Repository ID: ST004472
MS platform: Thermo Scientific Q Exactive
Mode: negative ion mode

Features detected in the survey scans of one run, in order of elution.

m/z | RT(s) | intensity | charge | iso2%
143.991 | 724 | 9.5e4 | - | -
347.140 | 724 | 9.0e4 | - | -
320.047 | 724 | 5.7e4 | - | -
411.135 | 724 | 4.1e4 | - | -
348.139 | 726 | 3.0e5 | 1 | -
160.089 | 726 | 9.1e4 | - | -
118.969 | 726 | 6.4e4 | - | -
283.141 | 726 | 5.8e4 | - | -
192.958 | 726 | 3.7e4 | - | -
285.001 | 727 | 1.4e5 | - | -
116.972 | 728 | 1.7e5 | - | -
145.030 | 728 | 1.1e5 | - | -
122.045 | 730 | 3.9e5 | - | -
74.999 | 730 | 3.3e5 | - | -
185.154 | 730 | 2.2e5 | - | -
207.058 | 730 | 1.0e5 | - | -
289.050 | 730 | 9.8e4 | - | -
475.133 | 730 | 8.2e4 | - | -
407.136 | 730 | 7.4e4 | - | -
267.000 | 730 | 6.4e4 | - | -
534.222 | 730 | 4.2e4 | - | -
220.996 | 730 | 4.1e4 | - | -
470.228 | 731 | 3.3e5 | - | -
469.224 | 731 | 5.3e4 | - | -
137.986 | 731 | 4.8e4 | - | -
225.026 | 731 | 4.6e4 | - | -
330.113 | 733 | 4.9e4 | - | -
331.113 | 733 | 4.3e4 | - | -
157.050 | 733 | 4.3e4 | - | -
219.009 | 734 | 1.3e5 | - | -
312.988 | 734 | 1.2e5 | - | -
116.111 | 734 | 1.2e5 | - | -
105.046 | 734 | 4.5e4 | - | -
377.079 | 734 | 4.5e4 | - | -
130.060 | 734 | 4.3e4 | - | -
76.031 | 734 | 4.1e4 | - | -
250.145 | 734 | 3.9e4 | - | -
334.127 | 735 | 2.5e5 | - | -
343.074 | 735 | 9.0e4 | - | -
72.009 | 735 | 7.5e4 | - | -
102.046 | 737 | 2.4e5 | - | -
222.944 | 737 | 1.6e5 | - | -
158.939 | 737 | 1.2e5 | - | -
484.243 | 737 | 9.0e4 | - | -
246.065 | 737 | 8.0e4 | - | -
128.045 | 737 | 5.2e4 | - | -
219.945 | 737 | 4.9e4 | - | -
120.987 | 737 | 4.7e4 | - | -
196.061 | 738 | 3.7e5 | - | -
166.996 | 738 | 3.1e5 | - | -
248.197 | 738 | 1.6e5 | - | -
382.145 | 738 | 1.4e5 | - | -
350.155 | 738 | 1.3e5 | - | -
249.068 | 738 | 1.1e5 | - | -
185.112 | 738 | 1.1e5 | - | -
301.152 | 738 | 1.1e5 | - | -
305.023 | 738 | 8.9e4 | - | -
219.175 | 738 | 8.5e4 | - | -
402.161 | 738 | 8.2e4 | - | -
543.192 | 738 | 6.6e4 | - | -
279.058 | 738 | 6.0e4 | - | -
121.041 | 738 | 5.4e4 | - | -
154.123 | 738 | 4.9e4 | - | -
215.033 | 740 | 2.5e5 | - | -
222.943 | 740 | 1.8e5 | - | -
365.146 | 740 | 1.6e5 | - | -
201.071 | 740 | 1.4e5 | - | -
402.107 | 740 | 1.3e5 | - | -
205.051 | 740 | 1.2e5 | - | -
200.020 | 740 | 8.2e4 | - | -
200.087 | 740 | 6.4e4 | - | -
229.009 | 740 | 6.4e4 | - | -
143.023 | 741 | 3.9e5 | - | -
479.259 | 741 | 3.4e5 | 1 | -
77.015 | 741 | 3.2e5 | - | -
369.153 | 741 | 3.1e5 | - | -
218.043 | 741 | 1.4e5 | - | -
277.087 | 741 | 1.2e5 | - | -
230.078 | 741 | 1.0e5 | - | -
185.117 | 741 | 7.5e4 | - | -
159.085 | 741 | 6.6e4 | - | -
185.123 | 741 | 6.5e4 | - | -
353.149 | 741 | 6.1e4 | - | -
267.067 | 741 | 5.5e4 | - | -
123.005 | 742 | 4.1e5 | - | -
72.993 | 742 | 3.7e5 | - | -
105.003 | 742 | 3.0e5 | - | -
148.997 | 742 | 2.4e5 | - | -
119.035 | 742 | 2.4e5 | - | -
183.993 | 742 | 2.3e5 | - | -
219.046 | 742 | 2.1e5 | - | -
156.027 | 742 | 2.0e5 | - | -
401.115 | 742 | 1.9e5 | - | -
564.224 | 742 | 1.8e5 | - | -
159.077 | 742 | 1.5e5 | - | -
185.112 | 742 | 1.5e5 | - | -
229.066 | 742 | 1.4e5 | - | -
116.034 | 742 | 1.4e5 | - | -
143.035 | 742 | 1.2e5 | - | -
156.066 | 742 | 1.1e5 | - | -
270.092 | 742 | 9.6e4 | - | -
181.063 | 742 | 9.2e4 | - | -
242.052 | 742 | 8.6e4 | - | -
331.182 | 742 | 8.4e4 | - | -
368.149 | 742 | 8.0e4 | - | -
89.991 | 742 | 7.9e4 | - | -
154.001 | 742 | 7.4e4 | - | -
248.105 | 742 | 7.4e4 | - | -
326.097 | 742 | 6.8e4 | - | -
185.038 | 742 | 6.7e4 | - | -
303.158 | 742 | 6.6e4 | - | -
273.103 | 742 | 6.5e4 | - | -
349.082 | 742 | 6.4e4 | - | -
144.066 | 742 | 6.3e4 | - | -
241.217 | 742 | 5.9e4 | - | -
145.098 | 742 | 3.6e4 | - | -
182.066 | 744 | 4.2e5 | - | -
239.077 | 744 | 4.1e5 | - | -
381.149 | 744 | 3.7e5 | - | -
117.033 | 744 | 3.7e5 | - | -
104.062 | 744 | 3.2e5 | - | -
101.024 | 744 | 3.1e5 | 1 | -
225.054 | 744 | 2.7e5 | - | -
316.171 | 744 | 2.6e5 | - | -
89.015 | 744 | 2.3e5 | - | -
371.386 | 744 | 2.2e5 | - | -
370.930 | 744 | 2.1e5 | - | -
365.140 | 744 | 2.0e5 | - | -
71.013 | 744 | 1.9e5 | - | -
248.195 | 744 | 1.8e5 | - | -
222.057 | 744 | 1.8e5 | - | -
413.116 | 744 | 1.7e5 | - | -
223.155 | 744 | 1.7e5 | - | -
275.108 | 744 | 1.5e5 | - | -
287.090 | 744 | 1.3e5 | - | -
75.063 | 744 | 1.2e5 | - | -
307.113 | 744 | 1.1e5 | - | -
165.059 | 744 | 1.1e5 | - | -
308.129 | 744 | 6.6e4 | - | -
127.040 | 744 | 6.5e4 | - | -
153.059 | 745 | 4.0e5 | - | -
186.077 | 745 | 3.6e5 | - | -
267.079 | 745 | 3.4e5 | - | -
243.091 | 745 | 3.1e5 | - | -
281.107 | 745 | 2.7e5 | - | -
88.039 | 745 | 2.3e5 | - | -
113.024 | 745 | 2.0e5 | - | -
99.027 | 745 | 1.8e5 | - | -
228.082 | 745 | 1.7e5 | - | -
76.028 | 745 | 1.6e5 | - | -
107.042 | 745 | 1.5e5 | - | -
278.118 | 745 | 1.4e5 | - | -
232.076 | 745 | 1.3e5 | - | -
221.154 | 745 | 1.1e5 | - | -
217.030 | 745 | 1.1e5 | - | -
343.065 | 745 | 1.0e5 | - | -
563.229 | 745 | 9.3e4 | - | -
224.165 | 745 | 8.5e4 | - | -
397.155 | 745 | 7.3e4 | - | -
376.135 | 745 | 7.2e4 | - | -
158.033 | 745 | 6.9e4 | - | -
251.097 | 745 | 6.9e4 | - | -
261.092 | 747 | 1.8e5 | - | -
211.072 | 747 | 1.8e5 | - | -
371.390 | 747 | 1.8e5 | - | -
219.009 | 747 | 1.8e5 | - | -
223.157 | 747 | 1.6e5 | - | -
161.045 | 747 | 1.5e5 | - | -
327.088 | 747 | 1.4e5 | - | -
134.047 | 747 | 1.3e5 | - | -
453.162 | 747 | 1.3e5 | - | -
430.177 | 747 | 1.3e5 | - | -
242.087 | 747 | 1.2e5 | - | -
151.040 | 747 | 1.0e5 | - | -
138.067 | 747 | 9.7e4 | - | -
214.072 | 747 | 9.3e4 | - | -
372.160 | 747 | 9.2e4 | - | -
93.038 | 747 | 9.0e4 | - | -
116.025 | 747 | 8.0e4 | - | -
147.048 | 747 | 6.7e4 | - | -
166.997 | 748 | 3.5e5 | - | -
125.052 | 748 | 2.7e5 | - | -
377.139 | 748 | 2.2e5 | - | -
86.051 | 748 | 1.9e5 | - | -
370.933 | 748 | 1.7e5 | - | -
373.125 | 748 | 1.6e5 | - | -
130.041 | 748 | 1.3e5 | - | -
136.001 | 748 | 1.1e5 | - | -
89.992 | 748 | 8.8e4 | - | -
118.051 | 748 | 8.4e4 | - | -
379.383 | 748 | 8.4e4 | - | -
196.073 | 748 | 8.3e4 | - | -
243.972 | 748 | 7.6e4 | - | -
154.001 | 748 | 7.4e4 | - | -
164.055 | 748 | 7.3e4 | - | -
274.087 | 748 | 6.7e4 | - | -
138.056 | 748 | 6.4e4 | - | -
121.032 | 749 | 2.2e5 | - | -
151.059 | 749 | 1.8e5 | - | -
152.046 | 749 | 1.7e5 | - | -
